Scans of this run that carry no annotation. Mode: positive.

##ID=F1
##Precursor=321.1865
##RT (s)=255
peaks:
* 108.080 -> 100;
* 150.090 -> 75;
* 136.074 -> 68;
* 168.099 -> 27;
* 126.092 -> 20;
* 83.085 -> 20;
* 178.086 -> 14;
* 151.093 -> 13;
* 196.095 -> 12;
* 109.083 -> 11;
* 137.079 -> 10;
* 132.081 -> 6;
* 93.056 -> 4;
* 122.097 -> 4;
* 285.155 -> 3;
* 123.097 -> 3;
* 108.046 -> 3

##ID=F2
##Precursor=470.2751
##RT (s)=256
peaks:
* 345.181 -> 100;
* 470.269 -> 24;
* 346.182 -> 19;
* 271.146 -> 7;
* 178.085 -> 7;
* 108.079 -> 7;
* 83.084 -> 7;
* 285.160 -> 7;
* 166.088 -> 6;
* 286.158 -> 6;
* 126.089 -> 6;
* 180.099 -> 5;
* 372.995 -> 4;
* 210.109 -> 4;
* 194.075 -> 4

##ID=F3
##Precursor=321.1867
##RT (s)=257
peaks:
* 108.080 -> 100;
* 136.075 -> 54;
* 150.091 -> 54;
* 168.099 -> 29;
* 196.097 -> 23;
* 83.084 -> 17;
* 137.076 -> 11;
* 126.089 -> 11;
* 109.091 -> 7;
* 285.159 -> 6;
* 197.102 -> 6;
* 148.076 -> 5;
* 169.106 -> 5;
* 94.064 -> 5;
* 132.083 -> 5;
* 175.068 -> 4;
* 233.165 -> 4;
* 178.089 -> 4

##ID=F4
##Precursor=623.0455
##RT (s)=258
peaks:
* 540.005 -> 100;
* 477.989 -> 35;
* 558.014 -> 31;
* 455.988 -> 21;
* 475.994 -> 17;
* 393.972 -> 17;
* 413.975 -> 13;
* 541.008 -> 11;
* 415.972 -> 11;
* 331.953 -> 8;
* 351.956 -> 7;
* 457.984 -> 6;
* 289.943 -> 6;
* 269.938 -> 4

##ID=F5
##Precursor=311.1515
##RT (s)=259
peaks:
* 156.076 -> 100;
* 156.010 -> 56;
* 108.043 -> 31;
* 92.049 -> 23;
* 218.023 -> 15;
* 245.103 -> 13;
* 230.079 -> 6;
* 173.059 -> 5;
* 155.065 -> 5;
* 158.003 -> 4;
* 154.059 -> 4;
* 157.078 -> 3;
* 236.030 -> 3;
* 158.075 -> 3;
* 109.049 -> 3

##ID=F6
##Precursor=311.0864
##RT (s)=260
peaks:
* 156.075 -> 100;
* 108.043 -> 69;
* 92.048 -> 51;
* 156.010 -> 30;
* 154.060 -> 15;
* 141.052 -> 14;
* 173.055 -> 10;
* 157.078 -> 9;
* 65.037 -> 9;
* 245.101 -> 8;
* 218.019 -> 8;
* 155.066 -> 7;
* 80.048 -> 7;
* 127.049 -> 5;
* 311.083 -> 5;
* 125.058 -> 5;
* 109.047 -> 4;
* 230.078 -> 4

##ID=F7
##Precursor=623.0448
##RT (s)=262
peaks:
* 540.005 -> 100;
* 468.249 -> 79;
* 593.333 -> 46;
* 477.989 -> 42;
* 558.019 -> 39;
* 344.172 -> 27;
* 475.995 -> 23;
* 455.986 -> 18;
* 469.250 -> 18;
* 393.970 -> 17;
* 415.971 -> 15;
* 413.979 -> 13;
* 594.335 -> 12;
* 541.012 -> 11;
* 331.953 -> 9;
* 466.237 -> 7;
* 329.151 -> 7;
* 351.961 -> 7

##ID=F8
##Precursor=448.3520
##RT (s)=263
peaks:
* 430.331 -> 100;
* 431.334 -> 54;
* 128.068 -> 14;
* 412.322 -> 11;
* 432.336 -> 9;
* 255.210 -> 7;
* 140.105 -> 7;
* 273.217 -> 6;
* 180.106 -> 5;
* 100.074 -> 5;
* 428.310 -> 5;
* 161.132 -> 5;
* 317.251 -> 4;
* 253.056 -> 4;
* 429.313 -> 4

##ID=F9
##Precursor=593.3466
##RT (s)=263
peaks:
* 344.172 -> 100;
* 343.163 -> 78;
* 345.176 -> 24;
* 468.249 -> 20;
* 469.254 -> 15;
* 470.257 -> 5;
* 466.231 -> 4;
* 467.240 -> 4;
* 591.318 -> 4;
* 164.069 -> 3;
* 346.181 -> 2

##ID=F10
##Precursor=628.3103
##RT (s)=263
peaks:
* 468.250 -> 100;
* 593.333 -> 84;
* 469.251 -> 40;
* 594.338 -> 35;
* 344.172 -> 33;
* 343.164 -> 14;
* 301.153 -> 13;
* 345.175 -> 10;
* 595.338 -> 7;
* 470.255 -> 6;
* 329.148 -> 4;
* 596.343 -> 3;
* 625.352 -> 3;
* 626.356 -> 2;
* 289.153 -> 2

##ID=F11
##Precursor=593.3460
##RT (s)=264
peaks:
* 344.172 -> 100;
* 343.164 -> 59;
* 345.176 -> 24;
* 469.256 -> 20;
* 468.248 -> 20;
* 470.260 -> 7;
* 591.316 -> 2;
* 346.177 -> 2

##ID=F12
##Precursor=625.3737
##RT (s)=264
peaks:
* 622.029 -> 100;
* 623.032 -> 27;
* 468.249 -> 18;
* 593.333 -> 14;
* 540.006 -> 12;
* 344.172 -> 8;
* 594.336 -> 6;
* 469.254 -> 5;
* 477.990 -> 5;
* 558.017 -> 5;
* 475.994 -> 3;
* 393.969 -> 3;
* 541.007 -> 3;
* 343.165 -> 2;
* 455.984 -> 2

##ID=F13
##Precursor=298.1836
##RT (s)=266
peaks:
* 126.090 -> 100;
* 83.084 -> 64;
* 166.085 -> 59;
* 285.160 -> 48;
* 178.084 -> 36;
* 180.098 -> 30;
* 272.155 -> 25;
* 286.162 -> 20;
* 124.074 -> 12;
* 271.144 -> 11;
* 211.123 -> 10;
* 213.141 -> 9;
* 122.096 -> 8;
* 270.145 -> 8;
* 152.071 -> 8;
* 162.090 -> 8;
* 164.067 -> 8;
* 96.078 -> 7

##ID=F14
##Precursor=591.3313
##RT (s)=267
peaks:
* 470.265 -> 100;
* 345.180 -> 51;
* 471.268 -> 14;
* 344.171 -> 10;
* 346.183 -> 5;
* 343.165 -> 5;
* 166.085 -> 3;
* 126.090 -> 2

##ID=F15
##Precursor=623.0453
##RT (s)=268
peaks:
* 540.006 -> 100;
* 477.988 -> 31;
* 468.250 -> 29;
* 593.334 -> 28;
* 558.019 -> 26;
* 475.993 -> 18;
* 393.969 -> 17;
* 415.973 -> 14;
* 344.172 -> 12;
* 413.974 -> 11;
* 455.992 -> 8;
* 541.011 -> 7;
* 331.951 -> 7;
* 289.941 -> 7;
* 469.252 -> 6;
* 594.338 -> 5;
* 351.961 -> 5;
* 457.984 -> 5

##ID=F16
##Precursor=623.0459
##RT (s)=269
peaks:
* 540.005 -> 100;
* 468.249 -> 54;
* 593.333 -> 42;
* 477.989 -> 36;
* 558.017 -> 31;
* 344.174 -> 20;
* 393.969 -> 18;
* 475.993 -> 18;
* 455.987 -> 18;
* 469.253 -> 14;
* 415.973 -> 13;
* 541.008 -> 12;
* 594.337 -> 11;
* 413.979 -> 11;
* 331.952 -> 11;
* 351.958 -> 7;
* 457.986 -> 6;
* 353.954 -> 6

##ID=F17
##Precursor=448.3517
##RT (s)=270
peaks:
* 430.332 -> 100;
* 431.335 -> 33;
* 128.069 -> 26;
* 161.132 -> 8;
* 432.338 -> 7;
* 273.217 -> 5;
* 255.207 -> 4;
* 100.075 -> 3

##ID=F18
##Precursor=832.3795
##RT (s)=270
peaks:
* 180.101 -> 100;
* 530.197 -> 31;
* 305.183 -> 20;
* 303.168 -> 19;
* 531.202 -> 12;
* 181.102 -> 11;
* 306.187 -> 5;
* 304.170 -> 4;
* 532.200 -> 3;
* 209.076 -> 3;
* 829.033 -> 2

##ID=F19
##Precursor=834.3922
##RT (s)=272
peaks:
* 180.101 -> 100;
* 530.195 -> 23;
* 305.185 -> 19;
* 181.104 -> 12;
* 531.199 -> 6;
* 306.186 -> 4

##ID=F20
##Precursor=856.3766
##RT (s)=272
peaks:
* 552.177 -> 100;
* 553.178 -> 34;
* 180.101 -> 13;
* 554.184 -> 12;
* 315.168 -> 5;
* 327.163 -> 4;
* 305.193 -> 3;
* 427.095 -> 3

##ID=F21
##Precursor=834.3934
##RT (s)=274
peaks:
* 180.101 -> 100;
* 530.196 -> 23;
* 305.186 -> 22;
* 181.104 -> 11;
* 531.199 -> 6;
* 306.188 -> 4;
* 532.201 -> 2

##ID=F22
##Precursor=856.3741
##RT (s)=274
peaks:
* 552.177 -> 100;
* 553.178 -> 21;
* 554.172 -> 11;
* 180.100 -> 6;
* 181.107 -> 6;
* 305.186 -> 6;
* 260.000 -> 4;
* 555.181 -> 4;
* 235.129 -> 3

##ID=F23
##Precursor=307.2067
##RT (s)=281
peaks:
* 122.095 -> 100;
* 182.117 -> 49;
* 123.099 -> 21;
* 136.115 -> 14;
* 164.105 -> 12;
* 110.094 -> 8;
* 123.079 -> 7;
* 247.178 -> 6;
* 165.090 -> 6;
* 119.083 -> 5;
* 121.088 -> 5;
* 198.996 -> 5;
* 91.055 -> 5;
* 142.997 -> 5

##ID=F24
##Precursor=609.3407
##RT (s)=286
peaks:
* 180.101 -> 100;
* 303.167 -> 48;
* 124.074 -> 15;
* 181.103 -> 12;
* 89.058 -> 10;
* 484.243 -> 7;
* 456.221 -> 6;
* 324.140 -> 6;
* 287.139 -> 5

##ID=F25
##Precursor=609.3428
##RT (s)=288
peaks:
* 180.100 -> 100;
* 303.172 -> 26;
* 181.102 -> 13;
* 305.182 -> 8;
* 482.227 -> 6;
* 484.240 -> 5;
* 86.095 -> 5;
* 318.146 -> 4;
* 138.091 -> 4;
* 447.141 -> 3

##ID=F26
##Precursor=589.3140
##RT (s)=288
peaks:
* 466.231 -> 100;
* 299.137 -> 32;
* 467.240 -> 30;
* 464.219 -> 17;
* 465.229 -> 16;
* 456.216 -> 5;
* 297.125 -> 5;
* 300.140 -> 4;
* 421.237 -> 4;
* 457.221 -> 4;
* 79.054 -> 3;
* 308.159 -> 3

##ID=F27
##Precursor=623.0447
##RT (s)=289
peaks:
* 540.006 -> 100;
* 558.018 -> 34;
* 477.988 -> 33;
* 393.971 -> 19;
* 475.995 -> 16;
* 455.987 -> 12;
* 413.974 -> 12;
* 415.971 -> 11;
* 541.005 -> 8;
* 331.950 -> 8;
* 351.959 -> 7;
* 559.017 -> 5;
* 457.981 -> 5;
* 478.988 -> 4;
* 353.954 -> 4;
* 349.965 -> 4

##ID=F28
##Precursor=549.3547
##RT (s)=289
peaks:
* 300.181 -> 100;
* 299.174 -> 46;
* 301.184 -> 23;
* 425.265 -> 20;
* 424.258 -> 11;
* 426.268 -> 7;
* 302.188 -> 3;
* 427.277 -> 2;
* 241.169 -> 2

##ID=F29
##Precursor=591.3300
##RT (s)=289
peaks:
* 466.233 -> 100;
* 467.235 -> 41;
* 299.138 -> 33;
* 465.224 -> 11;
* 464.222 -> 9;
* 300.144 -> 8;
* 468.236 -> 5;
* 469.249 -> 3;
* 466.173 -> 3;
* 406.210 -> 3;
* 421.241 -> 2;
* 589.302 -> 2

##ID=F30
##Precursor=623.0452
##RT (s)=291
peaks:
* 540.007 -> 100;
* 558.019 -> 30;
* 477.988 -> 30;
* 475.993 -> 20;
* 455.988 -> 17;
* 393.969 -> 16;
* 415.971 -> 12;
* 413.978 -> 12;
* 331.956 -> 7;
* 541.007 -> 6;
* 351.956 -> 6;
* 478.992 -> 5;
* 395.962 -> 5;
* 559.023 -> 4;
* 125.991 -> 4;
* 289.942 -> 4

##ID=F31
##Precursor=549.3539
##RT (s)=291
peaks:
* 300.182 -> 100;
* 299.174 -> 54;
* 301.183 -> 32;
* 549.346 -> 25;
* 425.261 -> 22;
* 424.255 -> 13;
* 426.269 -> 4;
* 271.132 -> 4;
* 427.286 -> 4;
* 188.981 -> 3

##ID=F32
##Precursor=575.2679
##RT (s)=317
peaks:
* 440.222 -> 100;
* 441.229 -> 34;
* 292.148 -> 30;
* 250.100 -> 21;
* 422.216 -> 19;
* 380.166 -> 15;
* 293.151 -> 11;
* 362.152 -> 11;
* 466.202 -> 11;
* 276.117 -> 8;
* 294.161 -> 7;
* 318.162 -> 6;
* 108.042 -> 4;
* 423.216 -> 4;
* 398.169 -> 4;
* 442.233 -> 4;
* 251.103 -> 4;
* 381.163 -> 4

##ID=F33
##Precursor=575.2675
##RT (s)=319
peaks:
* 440.223 -> 100;
* 292.149 -> 31;
* 441.227 -> 31;
* 250.102 -> 27;
* 422.212 -> 16;
* 380.164 -> 14;
* 466.202 -> 13;
* 276.116 -> 9;
* 362.155 -> 9;
* 293.151 -> 7;
* 251.105 -> 7;
* 442.228 -> 6;
* 423.216 -> 6;
* 398.175 -> 5;
* 318.162 -> 5;
* 294.164 -> 5;
* 381.167 -> 4;
* 404.202 -> 4

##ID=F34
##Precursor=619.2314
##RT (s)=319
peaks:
* 540.004 -> 100;
* 477.989 -> 32;
* 558.016 -> 30;
* 475.991 -> 14;
* 415.970 -> 13;
* 455.986 -> 12;
* 393.971 -> 12;
* 413.978 -> 9;
* 331.954 -> 8;
* 541.005 -> 8;
* 373.961 -> 6;
* 353.955 -> 5;
* 289.944 -> 5;
* 267.940 -> 4;
* 351.961 -> 4;
* 478.990 -> 4;
* 515.177 -> 4;
* 287.947 -> 3

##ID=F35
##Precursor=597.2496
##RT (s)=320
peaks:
* 180.101 -> 100;
* 488.181 -> 61;
* 470.263 -> 50;
* 536.245 -> 44;
* 345.180 -> 41;
* 471.263 -> 39;
* 303.167 -> 36;
* 535.234 -> 34;
* 123.041 -> 25;
* 406.179 -> 25;
* 181.106 -> 24;
* 223.150 -> 24;
* 166.049 -> 23;
* 595.339 -> 23

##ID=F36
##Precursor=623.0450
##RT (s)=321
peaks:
* 540.007 -> 100;
* 477.990 -> 31;
* 558.017 -> 30;
* 475.994 -> 23;
* 393.970 -> 20;
* 413.976 -> 15;
* 455.989 -> 15;
* 415.974 -> 15;
* 541.007 -> 14;
* 331.953 -> 9;
* 289.944 -> 7;
* 351.960 -> 5;
* 559.020 -> 5;
* 457.985 -> 5;
* 353.955 -> 4;
* 291.941 -> 4

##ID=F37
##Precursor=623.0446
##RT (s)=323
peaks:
* 540.006 -> 100;
* 477.989 -> 31;
* 558.016 -> 28;
* 475.993 -> 20;
* 393.971 -> 19;
* 455.988 -> 16;
* 541.009 -> 11;
* 413.976 -> 9;
* 331.954 -> 9;
* 415.969 -> 8;
* 351.958 -> 6;
* 289.940 -> 6;
* 353.957 -> 4;
* 457.979 -> 4;
* 269.936 -> 4;
* 333.953 -> 4

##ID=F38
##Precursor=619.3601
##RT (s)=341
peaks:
* 315.167 -> 100;
* 540.004 -> 78;
* 202.083 -> 58;
* 477.991 -> 32;
* 327.166 -> 26;
* 558.016 -> 19;
* 316.169 -> 15;
* 148.071 -> 14;
* 455.989 -> 13;
* 475.991 -> 11;
* 415.973 -> 9;
* 541.005 -> 9;
* 331.954 -> 8;
* 328.168 -> 8;
* 393.969 -> 8;
* 351.959 -> 7;
* 413.976 -> 6;
* 313.151 -> 5

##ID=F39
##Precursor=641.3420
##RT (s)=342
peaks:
* 337.149 -> 100;
* 224.065 -> 52;
* 349.146 -> 21;
* 315.167 -> 20;
* 338.153 -> 12;
* 212.062 -> 11;
* 355.159 -> 10;
* 621.326 -> 9;
* 225.066 -> 8;
* 189.090 -> 6;
* 622.331 -> 4

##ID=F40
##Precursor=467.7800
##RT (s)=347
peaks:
* 176.105 -> 100;
* 177.109 -> 11;
* 164.070 -> 4

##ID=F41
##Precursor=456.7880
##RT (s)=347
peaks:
* 176.106 -> 100;
* 177.111 -> 19;
* 164.068 -> 14;
* 103.075 -> 9;
* 89.058 -> 5;
* 133.084 -> 4;
* 123.041 -> 3;
* 104.075 -> 3;
* 166.080 -> 3;
* 413.264 -> 3;
* 149.061 -> 2;
* 181.082 -> 2;
* 194.938 -> 2

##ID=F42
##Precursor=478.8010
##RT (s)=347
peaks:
* 176.105 -> 100;
* 164.070 -> 12;
* 177.108 -> 11;
* 103.075 -> 4;
* 147.100 -> 4;
* 277.138 -> 3;
* 295.114 -> 3

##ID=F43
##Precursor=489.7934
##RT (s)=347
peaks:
* 176.106 -> 100;
* 352.164 -> 8;
* 131.070 -> 5;
* 177.108 -> 5;
* 487.212 -> 4;
* 87.046 -> 3

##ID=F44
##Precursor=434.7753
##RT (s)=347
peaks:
* 176.106 -> 100;
* 164.070 -> 23;
* 177.109 -> 13;
* 103.074 -> 10;
* 220.135 -> 4;
* 355.262 -> 3;
* 89.057 -> 3;
* 282.170 -> 3;
* 433.262 -> 3;
* 381.315 -> 3;
* 139.156 -> 3;
* 165.075 -> 3;
* 277.096 -> 3;
* 255.218 -> 2;
* 373.282 -> 2;
* 133.083 -> 2;
* 264.166 -> 2

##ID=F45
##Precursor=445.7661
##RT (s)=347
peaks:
* 176.106 -> 100;
* 177.111 -> 7;
* 178.119 -> 3

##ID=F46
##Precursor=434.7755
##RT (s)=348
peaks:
* 176.105 -> 100;
* 164.070 -> 19;
* 177.112 -> 14;
* 133.084 -> 7;
* 147.104 -> 5;
* 220.133 -> 5;
* 223.093 -> 5;
* 178.114 -> 4;
* 237.104 -> 4;
* 211.151 -> 4;
* 157.100 -> 3;
* 165.071 -> 3;
* 433.261 -> 3;
* 103.078 -> 3;
* 351.188 -> 3

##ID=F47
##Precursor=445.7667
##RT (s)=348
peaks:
* 176.106 -> 100;
* 177.109 -> 21;
* 164.069 -> 9;
* 443.285 -> 4;
* 89.058 -> 4;
* 429.298 -> 4;
* 207.049 -> 4;
* 106.065 -> 3

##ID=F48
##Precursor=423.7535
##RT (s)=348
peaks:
* 176.106 -> 100;
* 177.109 -> 13;
* 197.077 -> 5;
* 220.135 -> 4;
* 164.070 -> 4;
* 135.053 -> 3;
* 421.222 -> 3;
* 123.041 -> 3;
* 163.073 -> 3

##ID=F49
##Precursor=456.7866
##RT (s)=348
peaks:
* 176.105 -> 100;
* 177.110 -> 13;
* 164.072 -> 10;
* 413.272 -> 6;
* 133.083 -> 5;
* 264.163 -> 4

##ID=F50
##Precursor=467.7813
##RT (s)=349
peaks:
* 176.106 -> 100;
* 177.109 -> 18;
* 123.040 -> 11;
* 235.132 -> 6;
* 80.947 -> 5;
* 164.066 -> 4

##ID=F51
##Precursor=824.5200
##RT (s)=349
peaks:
* 176.105 -> 100;
* 177.110 -> 17;
* 220.134 -> 13;
* 221.131 -> 6;
* 441.055 -> 6;
* 254.113 -> 5

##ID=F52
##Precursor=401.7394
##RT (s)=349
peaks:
* 176.105 -> 100;
* 220.131 -> 10;
* 177.109 -> 8;
* 137.057 -> 5;
* 147.113 -> 5;
* 164.067 -> 5;
* 121.056 -> 5;
* 197.079 -> 5

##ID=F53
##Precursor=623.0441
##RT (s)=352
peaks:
* 540.006 -> 100;
* 477.990 -> 39;
* 558.018 -> 30;
* 475.993 -> 27;
* 455.986 -> 16;
* 415.972 -> 14;
* 393.972 -> 12;
* 541.012 -> 12;
* 413.975 -> 10;
* 331.952 -> 10;
* 351.958 -> 6;
* 269.936 -> 5

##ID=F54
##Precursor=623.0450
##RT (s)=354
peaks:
* 540.005 -> 100;
* 477.986 -> 40;
* 558.016 -> 37;
* 455.987 -> 21;
* 475.992 -> 20;
* 393.973 -> 15;
* 415.973 -> 14;
* 413.975 -> 12;
* 541.008 -> 10;
* 331.953 -> 10;
* 457.982 -> 7;
* 289.943 -> 7;
* 351.957 -> 6;
* 125.989 -> 6;
* 559.015 -> 5;
* 353.956 -> 5

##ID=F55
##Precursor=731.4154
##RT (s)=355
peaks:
* 413.270 -> 100;
* 97.064 -> 77;
* 493.212 -> 75

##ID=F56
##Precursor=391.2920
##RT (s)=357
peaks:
* 309.256 -> 100;
* 145.100 -> 92;
* 149.132 -> 38;
* 199.146 -> 35;
* 215.178 -> 34;
* 147.116 -> 34;
* 355.262 -> 34;
* 159.116 -> 33;
* 310.258 -> 31;
* 213.162 -> 31;
* 201.160 -> 28;
* 227.178 -> 27;
* 133.100 -> 24;
* 131.084 -> 23;
* 105.067 -> 22;
* 107.084 -> 21;
* 119.084 -> 21;
* 81.069 -> 20

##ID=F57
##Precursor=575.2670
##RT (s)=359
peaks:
* 440.222 -> 100;
* 466.201 -> 28;
* 250.102 -> 26;
* 292.148 -> 25;
* 441.226 -> 24;
* 380.162 -> 15;
* 422.212 -> 14;
* 276.118 -> 10;
* 467.206 -> 8;
* 293.152 -> 6;
* 251.104 -> 6;
* 442.231 -> 5;
* 398.176 -> 4;
* 423.216 -> 4;
* 362.155 -> 4;
* 318.165 -> 3;
* 306.128 -> 3;
* 404.202 -> 3

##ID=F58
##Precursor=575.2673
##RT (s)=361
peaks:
* 440.221 -> 100;
* 292.149 -> 33;
* 441.227 -> 32;
* 250.101 -> 27;
* 466.204 -> 23;
* 380.166 -> 19;
* 422.211 -> 17;
* 362.154 -> 8;
* 293.154 -> 8;
* 467.206 -> 8;
* 276.117 -> 7;
* 423.215 -> 6;
* 424.158 -> 5;
* 251.103 -> 4;
* 280.147 -> 4;
* 294.164 -> 4;
* 442.231 -> 4;
* 398.176 -> 4

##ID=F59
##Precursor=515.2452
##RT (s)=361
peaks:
* 380.201 -> 100;
* 338.154 -> 64;
* 381.203 -> 33;
* 406.181 -> 32;
* 320.143 -> 16;
* 339.158 -> 12;
* 238.103 -> 11;
* 321.151 -> 7;
* 407.186 -> 6;
* 108.044 -> 6;
* 382.209 -> 4;
* 306.129 -> 4;
* 337.148 -> 4;
* 276.112 -> 3;
* 264.086 -> 3;
* 239.102 -> 3;
* 362.186 -> 3;
* 280.152 -> 3

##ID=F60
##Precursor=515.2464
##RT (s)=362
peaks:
* 380.200 -> 100;
* 338.155 -> 64;
* 406.178 -> 31;
* 320.147 -> 25;
* 238.103 -> 22;
* 381.202 -> 20;
* 339.159 -> 18;
* 108.043 -> 14;
* 407.183 -> 12;
* 346.122 -> 12;
* 306.132 -> 5;
* 237.096 -> 4;
* 408.182 -> 4;
* 382.212 -> 4;
* 276.120 -> 3;
* 280.151 -> 3;
* 250.100 -> 3;
* 318.167 -> 3

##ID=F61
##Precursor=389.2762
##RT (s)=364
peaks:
* 147.115 -> 100;
* 325.253 -> 63;
* 145.100 -> 46;
* 199.147 -> 41;
* 133.099 -> 33;
* 159.115 -> 32;
* 107.084 -> 31;
* 213.162 -> 29;
* 105.069 -> 29;
* 307.241 -> 26;
* 157.101 -> 23;
* 197.130 -> 22;
* 353.247 -> 22;
* 211.149 -> 19;
* 119.085 -> 16;
* 161.131 -> 16;
* 95.084 -> 15;
* 243.135 -> 15

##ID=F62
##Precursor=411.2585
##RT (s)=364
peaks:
* 119.084 -> 100;
* 135.081 -> 24;
* 293.137 -> 22;
* 310.136 -> 22;
* 132.988 -> 19

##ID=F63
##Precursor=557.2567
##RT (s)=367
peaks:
* 440.223 -> 100;
* 292.149 -> 35;
* 250.104 -> 21;
* 438.219 -> 15;
* 293.150 -> 15;
* 380.164 -> 14;
* 422.219 -> 14;
* 308.147 -> 13;
* 466.200 -> 12;
* 276.119 -> 11;
* 441.224 -> 11;
* 381.167 -> 10;
* 362.158 -> 9;
* 294.132 -> 7;
* 294.163 -> 6;
* 439.205 -> 6;
* 276.083 -> 5;
* 306.124 -> 5

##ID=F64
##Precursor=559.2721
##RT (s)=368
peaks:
* 440.223 -> 100;
* 292.150 -> 34;
* 250.101 -> 33;
* 441.226 -> 31;
* 380.165 -> 20;
* 466.203 -> 16;
* 422.212 -> 16;
* 276.117 -> 11;
* 362.153 -> 9;
* 293.152 -> 7;
* 251.105 -> 6;
* 467.204 -> 5;
* 381.168 -> 5;
* 423.215 -> 5;
* 398.176 -> 4;
* 294.163 -> 4;
* 442.229 -> 4;
* 404.200 -> 4

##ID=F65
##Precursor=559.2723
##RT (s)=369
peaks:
* 440.222 -> 100;
* 250.101 -> 33;
* 441.226 -> 31;
* 292.150 -> 30;
* 380.165 -> 22;
* 466.202 -> 18;
* 422.211 -> 16;
* 276.117 -> 13;
* 362.153 -> 10;
* 251.104 -> 7;
* 442.230 -> 6;
* 293.152 -> 6;
* 423.216 -> 5;
* 398.180 -> 5;
* 381.168 -> 5;
* 294.162 -> 5;
* 306.132 -> 5;
* 467.205 -> 4

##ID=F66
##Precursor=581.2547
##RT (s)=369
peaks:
* 488.182 -> 100;
* 519.235 -> 32;
* 520.266 -> 22;
* 251.123 -> 19;
* 445.207 -> 17;
* 162.053 -> 17

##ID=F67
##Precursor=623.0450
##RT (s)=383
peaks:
* 540.006 -> 100;
* 477.990 -> 34;
* 558.016 -> 32;
* 455.987 -> 17;
* 475.995 -> 17;
* 393.973 -> 16;
* 541.011 -> 12;
* 413.979 -> 10;
* 415.972 -> 9;
* 457.985 -> 7;
* 351.961 -> 7;
* 331.952 -> 7;
* 289.942 -> 5;
* 353.952 -> 5;
* 478.984 -> 5;
* 291.935 -> 5;
* 352.943 -> 4;
* 333.951 -> 4

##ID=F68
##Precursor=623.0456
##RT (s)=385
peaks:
* 540.005 -> 100;
* 477.991 -> 42;
* 558.015 -> 40;
* 393.971 -> 21;
* 455.986 -> 21;
* 475.991 -> 13;
* 415.973 -> 12;
* 331.955 -> 10;
* 541.010 -> 9;
* 289.942 -> 9;
* 413.978 -> 9;
* 351.960 -> 6;
* 125.989 -> 5;
* 291.938 -> 5;
* 373.958 -> 4;
* 416.960 -> 4

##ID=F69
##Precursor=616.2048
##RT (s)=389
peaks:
* 452.141 -> 100;
* 470.149 -> 67;
* 424.146 -> 66;
* 408.152 -> 53;
* 454.135 -> 52;
* 486.125 -> 35;
* 540.006 -> 29;
* 294.066 -> 27;
* 406.133 -> 24;
* 453.142 -> 23;
* 278.070 -> 22;
* 598.184 -> 22;
* 425.147 -> 21;
* 426.145 -> 20;
* 488.128 -> 20;
* 477.996 -> 19;
* 409.159 -> 18;
* 471.153 -> 16

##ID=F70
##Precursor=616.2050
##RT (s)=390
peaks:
* 452.143 -> 100;
* 424.147 -> 54;
* 540.007 -> 49;
* 470.151 -> 33;
* 454.138 -> 29;
* 408.145 -> 28;
* 453.141 -> 26;
* 409.155 -> 19;
* 486.126 -> 17;
* 558.019 -> 17;
* 296.069 -> 14;
* 278.068 -> 13;
* 477.991 -> 13;
* 294.068 -> 11;
* 393.965 -> 11;
* 426.150 -> 11;
* 123.037 -> 11;
* 598.185 -> 10

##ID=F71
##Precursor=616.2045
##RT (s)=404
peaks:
* 452.141 -> 100;
* 486.127 -> 35;
* 453.144 -> 34;
* 408.149 -> 29;
* 278.071 -> 25;
* 454.140 -> 22;
* 426.157 -> 20;
* 424.145 -> 20;
* 406.135 -> 17;
* 470.151 -> 16;
* 488.124 -> 14;
* 598.180 -> 11;
* 410.149 -> 10;
* 292.088 -> 9;
* 455.142 -> 9;
* 487.131 -> 8;
* 425.146 -> 8;
* 305.097 -> 8

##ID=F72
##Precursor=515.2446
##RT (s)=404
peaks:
* 380.202 -> 100;
* 406.180 -> 73;
* 338.154 -> 68;
* 381.204 -> 29;
* 320.141 -> 22;
* 339.157 -> 19;
* 306.127 -> 16;
* 238.099 -> 12;
* 407.185 -> 9;
* 321.148 -> 5;
* 394.182 -> 4;
* 280.145 -> 4;
* 307.132 -> 4;
* 136.038 -> 4;
* 346.119 -> 4;
* 337.148 -> 4;
* 223.090 -> 3;
* 239.104 -> 3

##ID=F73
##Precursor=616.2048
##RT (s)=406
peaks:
* 452.141 -> 100;
* 453.144 -> 40;
* 486.129 -> 37;
* 424.145 -> 33;
* 454.138 -> 30;
* 408.150 -> 26;
* 278.073 -> 25;
* 426.161 -> 21;
* 470.156 -> 15;
* 488.128 -> 14;
* 406.134 -> 13;
* 425.150 -> 13;
* 487.133 -> 13;
* 410.146 -> 12;
* 292.086 -> 12;
* 598.180 -> 12;
* 305.093 -> 11;
* 540.005 -> 11

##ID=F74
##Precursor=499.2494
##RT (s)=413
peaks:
* 380.201 -> 100;
* 338.153 -> 84;
* 406.181 -> 55;
* 320.144 -> 32;
* 238.101 -> 21;
* 381.205 -> 19;
* 339.159 -> 19;
* 407.181 -> 16;
* 306.128 -> 11;
* 321.145 -> 9;
* 346.123 -> 8;
* 337.146 -> 6;
* 101.058 -> 5;
* 364.132 -> 5;
* 239.103 -> 4;
* 499.244 -> 4;
* 280.151 -> 4;
* 408.182 -> 4

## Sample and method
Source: Homo sapiens
Acquired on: maXis
Sample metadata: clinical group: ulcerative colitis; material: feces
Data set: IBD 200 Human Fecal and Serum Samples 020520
